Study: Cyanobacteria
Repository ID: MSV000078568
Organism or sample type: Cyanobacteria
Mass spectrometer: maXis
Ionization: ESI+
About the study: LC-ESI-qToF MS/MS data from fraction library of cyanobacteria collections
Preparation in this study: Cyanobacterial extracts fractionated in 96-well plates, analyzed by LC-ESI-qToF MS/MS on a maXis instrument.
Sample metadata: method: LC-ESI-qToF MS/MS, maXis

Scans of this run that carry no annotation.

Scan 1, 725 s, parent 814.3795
	mz[150.124]=49
	mz[222.753]=31
	mz[268.095]=55
	mz[269.104]=33
	mz[322.142]=32
	mz[402.942]=31
	mz[448.868]=34
	mz[494.561]=32
	mz[540.310]=100
	mz[541.323]=45
	mz[542.328]=37
	mz[747.550]=40
	mz[811.755]=40
	mz[812.529]=45

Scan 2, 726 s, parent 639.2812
	mz[106.070]=34
	mz[121.101]=29
	mz[226.953]=84
	mz[246.110]=30
	mz[283.260]=100
	mz[284.266]=30
	mz[333.959]=30
	mz[481.278]=30
	mz[569.328]=41
	mz[575.381]=31
	mz[599.510]=30
	mz[636.683]=45
	mz[637.299]=31
	mz[637.527]=30

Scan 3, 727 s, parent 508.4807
	mz[134.998]=61
	mz[226.955]=49
	mz[236.236]=100
	mz[264.272]=72
	mz[270.318]=50
	mz[385.267]=47
	mz[437.234]=73
	mz[439.146]=48
	mz[441.304]=97
	mz[492.481]=58
	mz[493.475]=83
	mz[505.325]=49
	mz[506.275]=55
	mz[506.563]=97

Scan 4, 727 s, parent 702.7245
	mz[129.991]=12
	mz[158.963]=47
	mz[226.951]=100
	mz[263.120]=14
	mz[294.943]=28
	mz[362.926]=33
	mz[425.321]=10
	mz[430.913]=53
	mz[469.957]=11
	mz[498.900]=39
	mz[682.508]=12
	mz[699.511]=20
	mz[699.752]=11
	mz[700.535]=13

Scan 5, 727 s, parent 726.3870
	mz[95.085]=31
	mz[111.043]=42
	mz[119.086]=100
	mz[129.991]=31
	mz[135.080]=32
	mz[413.326]=42
	mz[454.300]=32
	mz[523.596]=39
	mz[562.395]=44
	mz[681.471]=78
	mz[682.484]=59
	mz[683.480]=33
	mz[685.424]=70
	mz[723.539]=36

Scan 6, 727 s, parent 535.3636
	mz[158.961]=60
	mz[226.955]=42
	mz[243.952]=34
	mz[254.284]=60
	mz[265.962]=36
	mz[444.373]=67
	mz[445.372]=57
	mz[494.592]=36
	mz[503.486]=35
	mz[530.260]=38
	mz[532.467]=100
	mz[532.557]=48
	mz[533.370]=56
	mz[533.464]=60

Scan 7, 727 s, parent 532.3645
	mz[217.112]=32
	mz[226.952]=100
	mz[263.210]=30
	mz[270.992]=28
	mz[325.059]=26
	mz[363.168]=27
	mz[366.136]=37
	mz[409.185]=28
	mz[463.269]=30
	mz[529.364]=36
	mz[529.817]=52
	mz[530.297]=40
	mz[530.347]=29
	mz[532.358]=38

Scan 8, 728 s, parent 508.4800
	mz[166.082]=39
	mz[226.948]=54
	mz[236.234]=51
	mz[264.270]=49
	mz[270.310]=39
	mz[437.235]=44
	mz[441.294]=100
	mz[453.785]=41
	mz[469.345]=55
	mz[474.472]=61
	mz[484.252]=42
	mz[492.477]=82
	mz[493.474]=53
	mz[506.560]=82

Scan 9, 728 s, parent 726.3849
	mz[119.086]=76
	mz[120.088]=47
	mz[158.961]=52
	mz[253.061]=38
	mz[411.285]=41
	mz[453.311]=40
	mz[453.798]=38
	mz[454.307]=100
	mz[548.831]=39
	mz[655.391]=44
	mz[678.463]=41
	mz[681.473]=43
	mz[682.482]=96
	mz[721.104]=42

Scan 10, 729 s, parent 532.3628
	mz[130.932]=21
	mz[133.100]=19
	mz[158.962]=25
	mz[209.138]=23
	mz[226.952]=100
	mz[258.103]=24
	mz[298.703]=25
	mz[318.792]=20
	mz[363.160]=35
	mz[453.781]=23
	mz[529.315]=76
	mz[529.812]=37
	mz[530.295]=34
	mz[532.368]=40

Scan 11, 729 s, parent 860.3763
	mz[226.953]=100
	mz[255.215]=38
	mz[441.301]=48
	mz[494.565]=41
	mz[495.572]=68
	mz[535.281]=38
	mz[554.288]=46
	mz[828.519]=91
	mz[829.519]=60
	mz[830.526]=76
	mz[857.513]=40
	mz[857.658]=45
	mz[858.526]=46
	mz[858.600]=42

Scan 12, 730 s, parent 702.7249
	mz[158.960]=29
	mz[226.948]=93
	mz[362.925]=67
	mz[430.911]=100
	mz[431.917]=25
	mz[498.897]=56
	mz[566.890]=42
	mz[698.981]=18
	mz[699.403]=12
	mz[699.445]=22
	mz[699.506]=16
	mz[700.464]=20
	mz[700.512]=12
	mz[700.759]=12
